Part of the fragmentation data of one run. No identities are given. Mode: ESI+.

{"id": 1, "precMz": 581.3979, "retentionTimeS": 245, "mzs": [119.047,145.067,151.043,157.069,165.060,171.086,183.088,209.108,221.130,235.126,487.317,489.331,490.335,581.397], "intensities": [0.342,0.326,0.357,0.487,0.746,0.347,0.412,0.372,0.673,0.336,0.350,1.000,0.412,0.966]}

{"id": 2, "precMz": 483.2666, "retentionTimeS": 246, "mzs": [98.943,121.063,135.081,154.978,172.992,311.243,312.247], "intensities": [0.081,0.041,0.043,0.116,0.080,1.000,0.234]}

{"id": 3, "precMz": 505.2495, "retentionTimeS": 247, "mzs": [95.042,149.099,176.963,194.976,195.981,269.022,311.243,312.246,351.239,413.195,414.203,431.211,487.236,505.251], "intensities": [0.044,0.042,0.480,1.000,0.068,0.127,0.868,0.258,0.075,0.219,0.048,0.140,0.078,0.651]}

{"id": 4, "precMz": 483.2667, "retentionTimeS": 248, "mzs": [98.943,135.082,154.978,172.992,311.243,312.246], "intensities": [0.089,0.050,0.138,0.049,1.000,0.215]}

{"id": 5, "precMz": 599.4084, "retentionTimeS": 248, "mzs": [109.061,119.049,145.067,157.068,165.061,181.094,221.128,497.196,542.192,543.196,544.200,596.287,597.391,599.410], "intensities": [0.048,0.051,0.051,0.043,0.114,0.045,0.110,0.057,1.000,0.354,0.067,0.068,0.049,0.096]}

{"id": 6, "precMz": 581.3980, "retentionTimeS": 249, "mzs": [119.048,145.067,157.069,165.060,171.086,173.104,183.089,197.106,209.107,221.129,263.159,487.317,489.331,581.397], "intensities": [0.521,0.584,0.999,1.000,0.662,0.562,0.614,0.563,0.592,0.937,0.491,0.520,0.680,0.625]}

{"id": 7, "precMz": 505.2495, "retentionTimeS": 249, "mzs": [95.043,176.963,177.968,194.976,269.021,311.242,312.247,351.239,413.201,414.205,431.207,487.241,503.401,505.250], "intensities": [0.050,0.473,0.048,1.000,0.101,0.800,0.176,0.046,0.153,0.045,0.100,0.072,0.058,0.771]}

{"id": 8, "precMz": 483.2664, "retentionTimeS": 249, "mzs": [98.941,154.978,172.992,311.243,312.246], "intensities": [0.065,0.136,0.067,1.000,0.263]}

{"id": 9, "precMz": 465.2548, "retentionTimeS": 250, "mzs": [97.060,98.943,109.062,119.047,121.062,123.076,135.082,137.062,137.095,154.979,237.197,299.046,311.243,463.299], "intensities": [0.111,0.195,0.152,0.097,0.172,0.096,0.139,0.082,0.108,0.874,0.176,0.090,1.000,0.166]}

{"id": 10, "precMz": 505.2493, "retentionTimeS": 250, "mzs": [109.063,121.065,176.964,194.977,195.982,237.202,269.019,311.244,312.247,413.193,414.201,431.209,487.238,505.249], "intensities": [0.078,0.096,0.575,1.000,0.057,0.056,0.133,0.998,0.174,0.189,0.051,0.104,0.078,0.902]}

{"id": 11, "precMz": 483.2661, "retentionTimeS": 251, "mzs": [83.041,95.043,97.059,98.942,121.064,123.044,137.098,149.100,151.116,154.979,182.090,311.243,312.245,481.261], "intensities": [0.051,0.058,0.068,0.070,0.062,0.043,0.069,0.047,0.049,0.101,0.175,1.000,0.284,0.134]}

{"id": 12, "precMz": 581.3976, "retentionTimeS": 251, "mzs": [119.047,145.067,151.044,157.068,165.059,171.087,183.089,203.119,207.094,209.107,221.129,235.124,489.332,581.398], "intensities": [0.468,0.593,0.497,0.696,0.711,0.444,0.485,0.446,0.415,0.580,0.700,0.427,0.936,1.000]}

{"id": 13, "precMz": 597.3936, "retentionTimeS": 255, "mzs": [133.064,137.063,147.047,151.043,157.070,165.060,207.113,221.130,313.201,534.255,535.258,594.280,595.281,597.394], "intensities": [0.073,0.073,0.131,0.111,0.088,0.106,0.116,0.174,0.096,0.298,0.090,1.000,0.373,0.204]}

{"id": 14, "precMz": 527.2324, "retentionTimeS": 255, "mzs": [198.948,199.948,216.963,435.183,436.184,476.209,525.244,525.280,527.234], "intensities": [0.602,0.043,0.046,1.000,0.150,0.044,0.103,0.154,0.313]}

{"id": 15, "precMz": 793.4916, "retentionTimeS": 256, "mzs": [146.947,184.046,194.977,305.195,311.239,489.240,607.300,613.417,614.430,737.422,738.411,791.474,791.552,793.489], "intensities": [0.042,0.382,0.049,0.045,0.030,0.044,0.035,0.062,0.038,0.045,0.038,0.153,0.095,1.000]}

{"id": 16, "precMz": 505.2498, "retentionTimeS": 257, "mzs": [97.059,133.067,135.082,176.963,194.977,269.016,311.242,312.249,413.197,431.212,487.229,503.301,503.349,505.251], "intensities": [0.061,0.058,0.051,0.468,0.833,0.079,1.000,0.124,0.225,0.079,0.057,0.135,0.074,0.613]}

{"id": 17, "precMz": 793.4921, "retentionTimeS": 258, "mzs": [123.044,146.947,184.045,194.977,311.243,312.247,489.236,607.291,608.309,613.419,614.431,791.479,791.547,793.491], "intensities": [0.009,0.007,0.096,0.011,0.027,0.009,0.008,0.008,0.007,0.015,0.007,0.018,0.009,1.000]}

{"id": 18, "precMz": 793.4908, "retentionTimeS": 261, "mzs": [184.045,307.212,491.256,492.260,493.262,543.290,544.292,793.491], "intensities": [0.033,0.014,0.214,0.065,0.013,0.079,0.033,1.000]}

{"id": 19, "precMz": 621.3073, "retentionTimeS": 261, "mzs": [321.228,393.961,413.968,415.964,455.981,475.988,477.985,540.003,541.005,558.015,561.283,562.287,593.275,621.307], "intensities": [0.093,0.212,0.111,0.133,0.173,0.261,0.364,1.000,0.117,0.328,0.288,0.156,0.082,0.888]}

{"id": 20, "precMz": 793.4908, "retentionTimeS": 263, "mzs": [95.043,135.082,184.047,194.975,308.214,311.243,313.260,469.269,491.256,492.260,543.286,544.293,791.591,793.491], "intensities": [0.010,0.019,0.080,0.020,0.012,0.018,0.010,0.012,0.238,0.059,0.067,0.037,0.034,1.000]}

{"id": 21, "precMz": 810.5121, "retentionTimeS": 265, "mzs": [93.027,105.029,117.031,119.048,131.049,145.066,184.045,201.137,354.264,385.264,386.266,669.488,670.492,671.496], "intensities": [0.068,0.102,0.071,0.090,0.108,0.095,0.192,0.098,0.091,0.284,0.071,1.000,0.467,0.144]}

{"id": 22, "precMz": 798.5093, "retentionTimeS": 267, "mzs": [146.948,184.045,309.225,593.458,594.458,615.438,616.440,617.447,739.435,740.438,745.486,795.505,796.510,798.509], "intensities": [0.815,0.483,0.076,0.184,0.095,1.000,0.442,0.105,0.379,0.193,0.077,0.314,0.177,0.540]}

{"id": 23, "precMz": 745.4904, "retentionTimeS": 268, "mzs": [83.012,146.947,181.056,184.046,194.978,223.072,255.101,269.117,439.259,495.289,742.515,743.384,743.475,745.489], "intensities": [0.009,0.011,0.010,0.104,0.047,0.010,0.010,0.012,0.009,0.014,0.014,0.011,0.027,1.000]}

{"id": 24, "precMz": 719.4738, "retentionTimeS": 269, "mzs": [184.045,185.051,194.977,237.198,311.242,495.264,547.474,551.327,552.316,607.393,663.464,716.465,717.467,719.474], "intensities": [0.485,0.087,0.434,0.149,0.096,0.182,0.179,0.280,0.078,0.282,0.118,0.085,0.138,1.000]}

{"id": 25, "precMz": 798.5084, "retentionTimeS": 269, "mzs": [86.053,146.949,164.962,184.046,493.271,543.292,593.458,615.438,616.440,739.435,740.437,795.508,796.511,798.510], "intensities": [0.081,0.333,0.067,0.234,0.151,0.069,0.116,0.618,0.248,0.247,0.140,1.000,0.734,0.337]}

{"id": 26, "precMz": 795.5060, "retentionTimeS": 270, "mzs": [146.948,184.044,309.227,491.259,493.272,494.275,495.278,543.292,544.289,593.458,615.438,616.440,739.434,795.507], "intensities": [0.030,0.013,0.029,0.013,0.195,0.059,0.009,0.073,0.021,0.015,0.061,0.019,0.027,1.000]}

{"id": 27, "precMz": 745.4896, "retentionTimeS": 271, "mzs": [123.006,146.950,181.054,184.046,193.053,194.977,197.053,207.071,255.096,267.098,437.116,493.274,565.419,745.490], "intensities": [0.013,0.015,0.013,0.090,0.014,0.015,0.013,0.012,0.014,0.013,0.039,0.014,0.012,1.000]}

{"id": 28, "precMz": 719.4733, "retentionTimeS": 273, "mzs": [184.046,194.977,285.227,307.211,469.272,470.274,471.278,491.257,492.260,495.260,551.323,607.392,663.455,719.474], "intensities": [0.033,0.018,0.020,0.013,0.093,0.025,0.010,0.197,0.043,0.026,0.028,0.019,0.011,1.000]}

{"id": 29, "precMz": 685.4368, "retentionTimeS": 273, "mzs": [114.018,133.052,177.085,284.991,341.326,355.053,359.019,429.081,519.432,682.654,683.348,683.419,683.653,685.439], "intensities": [0.051,0.145,0.071,0.052,0.049,0.051,0.084,0.076,0.058,0.094,0.081,0.064,0.051,1.000]}

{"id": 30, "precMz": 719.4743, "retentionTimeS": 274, "mzs": [184.045,194.976,215.155,307.210,311.246,469.272,470.273,491.257,492.261,495.261,547.474,551.324,607.395,719.474], "intensities": [0.104,0.069,0.024,0.040,0.059,0.133,0.035,0.239,0.063,0.093,0.040,0.056,0.053,1.000]}

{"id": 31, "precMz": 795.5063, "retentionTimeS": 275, "mzs": [86.051,123.004,146.948,184.044,309.226,493.268,593.454,615.439,739.435,740.446,792.445,793.453,793.551,795.507], "intensities": [0.104,0.086,0.389,0.450,0.090,0.128,0.147,0.766,0.336,0.123,0.220,0.204,0.127,1.000]}

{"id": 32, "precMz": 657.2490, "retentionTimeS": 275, "mzs": [519.436,533.249,552.213,580.219,592.269,593.274,594.261,595.261,601.318,607.289,639.238,654.284,655.284,657.251], "intensities": [0.064,0.088,0.109,0.057,0.190,0.167,0.191,0.084,0.059,0.141,0.098,1.000,0.429,0.054]}

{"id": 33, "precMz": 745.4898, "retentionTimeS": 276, "mzs": [135.081,146.948,184.046,194.975,307.211,491.257,492.259,495.287,496.291,543.439,565.421,566.423,689.419,745.489], "intensities": [0.011,0.037,0.033,0.013,0.019,0.200,0.054,0.098,0.032,0.015,0.035,0.021,0.021,1.000]}

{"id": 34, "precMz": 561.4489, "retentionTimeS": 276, "mzs": [107.047,121.064,133.067,135.082,149.100,159.087,215.155,233.168,307.212,311.244,312.244,558.441,559.442,561.446], "intensities": [0.188,0.260,0.165,0.283,0.332,0.224,0.271,0.173,0.318,1.000,0.176,0.714,0.415,0.314]}

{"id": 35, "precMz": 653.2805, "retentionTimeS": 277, "mzs": [123.004,181.055,235.106,255.100,263.107,551.202,593.262,594.263,606.283,607.292,650.344,651.284,651.457,653.281], "intensities": [0.128,0.069,0.052,0.081,0.051,0.056,0.203,0.072,0.113,0.070,0.063,0.093,0.101,1.000]}

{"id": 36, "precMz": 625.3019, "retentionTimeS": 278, "mzs": [463.206,475.207,491.203,492.207,540.002,551.262,552.266,553.268,578.250,579.255,593.277,622.029,623.031,625.302], "intensities": [0.097,0.074,0.187,0.077,0.138,0.677,0.249,0.064,0.339,0.135,0.132,0.877,0.265,1.000]}

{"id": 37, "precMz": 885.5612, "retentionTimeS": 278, "mzs": [285.225,286.227,311.240,312.247,522.457,609.266,631.326,632.329,657.346,658.350,723.504,724.505,883.568,885.561], "intensities": [0.027,0.010,0.013,0.007,0.007,0.009,0.054,0.013,0.066,0.017,0.023,0.011,0.007,1.000]}

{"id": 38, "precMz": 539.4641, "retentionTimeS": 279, "mzs": [95.042,121.064,123.005,123.078,135.080,211.183,229.193,237.091,282.261,285.225,286.228,311.244,312.246,521.450], "intensities": [0.104,0.130,0.135,0.105,0.089,0.104,0.125,0.089,0.432,0.921,0.128,1.000,0.150,0.113]}

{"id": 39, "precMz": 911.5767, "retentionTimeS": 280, "mzs": [311.242,312.247,495.296,548.472,549.471,591.263,593.271,594.277,609.272,657.348,658.349,749.516,909.500,911.577], "intensities": [0.019,0.020,0.008,0.008,0.008,0.013,0.014,0.012,0.008,0.100,0.034,0.019,0.007,1.000]}

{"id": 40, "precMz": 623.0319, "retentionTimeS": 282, "mzs": [289.925,331.940,351.948,353.943,393.961,413.967,415.963,455.981,475.988,477.984,540.004,541.006,558.015,623.032], "intensities": [0.062,0.102,0.055,0.051,0.144,0.095,0.117,0.125,0.150,0.303,0.836,0.084,0.262,1.000]}

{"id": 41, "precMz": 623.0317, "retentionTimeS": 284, "mzs": [331.940,336.313,351.950,393.958,413.966,415.963,455.980,457.975,475.986,477.984,540.003,541.004,558.014,623.031], "intensities": [0.108,0.070,0.076,0.184,0.136,0.131,0.199,0.070,0.219,0.360,0.900,0.111,0.386,1.000]}

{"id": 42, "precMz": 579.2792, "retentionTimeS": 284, "mzs": [123.044,145.069,148.987,166.065,177.094,237.091,248.984,311.243,341.042,353.254,354.258,577.394,579.276], "intensities": [0.042,0.044,0.053,0.049,0.041,0.041,0.112,0.055,0.069,1.000,0.218,0.044,0.128]}

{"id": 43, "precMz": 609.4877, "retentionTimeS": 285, "mzs": [109.061,145.067,159.085,179.077,305.266,357.301,383.320,411.353,439.348,547.266,548.271,591.476,592.484,607.292], "intensities": [0.317,0.068,0.061,0.067,0.069,0.071,0.109,0.165,0.092,0.284,0.159,0.128,0.073,1.000]}

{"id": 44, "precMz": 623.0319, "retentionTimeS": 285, "mzs": [289.928,331.940,351.948,393.961,413.971,415.963,455.981,457.976,475.989,477.983,540.004,541.008,558.016,623.032], "intensities": [0.047,0.057,0.066,0.182,0.096,0.099,0.169,0.044,0.180,0.313,0.873,0.095,0.276,1.000]}

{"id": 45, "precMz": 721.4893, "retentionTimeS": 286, "mzs": [184.045,439.195,469.271,493.271,494.275,495.261,496.264,551.326,552.331,607.390,608.394,663.455,664.462,721.489], "intensities": [0.186,0.027,0.088,0.147,0.063,0.144,0.043,0.169,0.053,0.135,0.050,0.066,0.029,1.000]}

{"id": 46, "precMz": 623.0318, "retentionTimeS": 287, "mzs": [289.925,331.941,336.313,351.948,393.962,413.967,415.965,455.979,475.987,477.983,540.003,541.006,558.014,623.031], "intensities": [0.060,0.097,0.064,0.071,0.176,0.126,0.118,0.169,0.208,0.381,0.903,0.094,0.338,1.000]}

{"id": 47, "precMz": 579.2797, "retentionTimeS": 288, "mzs": [123.044,124.049,169.018,175.118,205.131,230.974,248.985,341.034,353.254,354.256,395.268,576.436,577.394,579.276], "intensities": [0.062,0.079,0.055,0.048,0.055,0.086,0.088,0.083,1.000,0.228,0.096,0.045,0.064,0.107]}

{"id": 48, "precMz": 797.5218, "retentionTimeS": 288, "mzs": [132.104,184.045,797.521], "intensities": [0.048,1.000,0.292]}

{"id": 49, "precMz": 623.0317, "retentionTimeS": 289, "mzs": [289.926,331.940,351.946,393.961,413.966,415.963,455.979,457.976,475.989,477.984,540.003,541.006,558.014,623.032], "intensities": [0.063,0.096,0.057,0.201,0.135,0.117,0.146,0.070,0.203,0.329,0.855,0.092,0.311,1.000]}

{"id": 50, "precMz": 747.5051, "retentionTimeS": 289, "mzs": [184.045,493.270,495.285,747.504], "intensities": [1.000,0.078,0.062,0.711]}

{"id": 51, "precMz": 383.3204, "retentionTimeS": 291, "mzs": [97.023,109.024,109.060,110.029,119.049,121.062,123.042,133.064,135.082,147.085,159.085,213.139,365.312,383.318], "intensities": [0.489,1.000,0.174,0.098,0.070,0.099,0.144,0.119,0.112,0.153,0.131,0.076,0.081,0.167]}

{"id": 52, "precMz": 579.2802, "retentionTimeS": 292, "mzs": [111.043,114.997,124.051,157.071,212.955,230.971,248.983,320.218,341.037,353.254,354.260,355.259,577.387,579.283], "intensities": [0.042,0.049,0.060,0.048,0.047,0.066,0.152,0.055,0.060,1.000,0.187,0.061,0.049,0.072]}

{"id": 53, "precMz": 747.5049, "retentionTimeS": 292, "mzs": [86.050,88.067,124.962,184.046,493.271,494.275,495.289,747.505], "intensities": [0.072,0.046,0.058,1.000,0.124,0.043,0.097,0.711]}

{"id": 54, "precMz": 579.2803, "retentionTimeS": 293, "mzs": [109.061,147.083,197.108,230.969,248.984,353.254,354.258,576.421,577.280,577.354,577.398,579.277], "intensities": [0.045,0.041,0.046,0.047,0.105,1.000,0.130,0.042,0.044,0.047,0.100,0.101]}

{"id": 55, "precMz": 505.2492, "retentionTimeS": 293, "mzs": [97.059,109.062,123.043,176.964,194.976,195.978,257.224,311.243,312.247,313.258,314.265,413.196,431.212,505.252], "intensities": [0.056,0.041,0.044,0.130,1.000,0.043,0.054,0.227,0.042,0.429,0.046,0.098,0.051,0.247]}

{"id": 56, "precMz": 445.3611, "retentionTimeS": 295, "mzs": [93.027,95.043,107.045,135.081,137.026,139.041,149.100,151.042,163.119,165.026,165.060,181.058,417.367,443.326], "intensities": [0.195,0.240,0.214,0.256,0.250,1.000,0.225,0.188,0.222,0.192,0.275,0.194,0.278,0.265]}

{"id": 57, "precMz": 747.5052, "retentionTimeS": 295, "mzs": [184.045,194.976,219.186,241.066,299.049,307.211,313.261,491.255,492.261,493.270,497.303,498.308,747.505], "intensities": [0.184,0.009,0.013,0.008,0.009,0.009,0.021,0.169,0.040,0.009,0.101,0.019,1.000]}

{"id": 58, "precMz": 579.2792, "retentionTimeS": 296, "mzs": [97.022,114.999,124.049,147.085,167.068,230.968,235.107,353.254,354.259,395.275,517.331,577.281,577.394,579.272], "intensities": [0.082,0.066,0.090,0.067,0.070,0.094,0.096,1.000,0.146,0.194,0.072,0.105,0.151,0.123]}

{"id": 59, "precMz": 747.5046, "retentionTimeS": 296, "mzs": [124.963,184.045,239.077,301.042,307.134,313.256,361.021,362.014,491.258,492.263,497.305,498.309,565.421,747.505], "intensities": [0.030,0.462,0.021,0.023,0.019,0.023,0.019,0.023,0.219,0.028,0.107,0.035,0.039,1.000]}

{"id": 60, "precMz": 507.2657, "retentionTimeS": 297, "mzs": [97.059,176.963,194.976,257.230,311.244,313.261,314.263,413.197,505.245], "intensities": [0.041,0.164,1.000,0.061,0.141,0.369,0.146,0.056,0.170]}

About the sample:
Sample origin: Pseudo-nitzschia multistriata
MS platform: impact HD
Sample: material: cells (endometabolome)
Project: Pseudo-nitzschia multistriata
Repository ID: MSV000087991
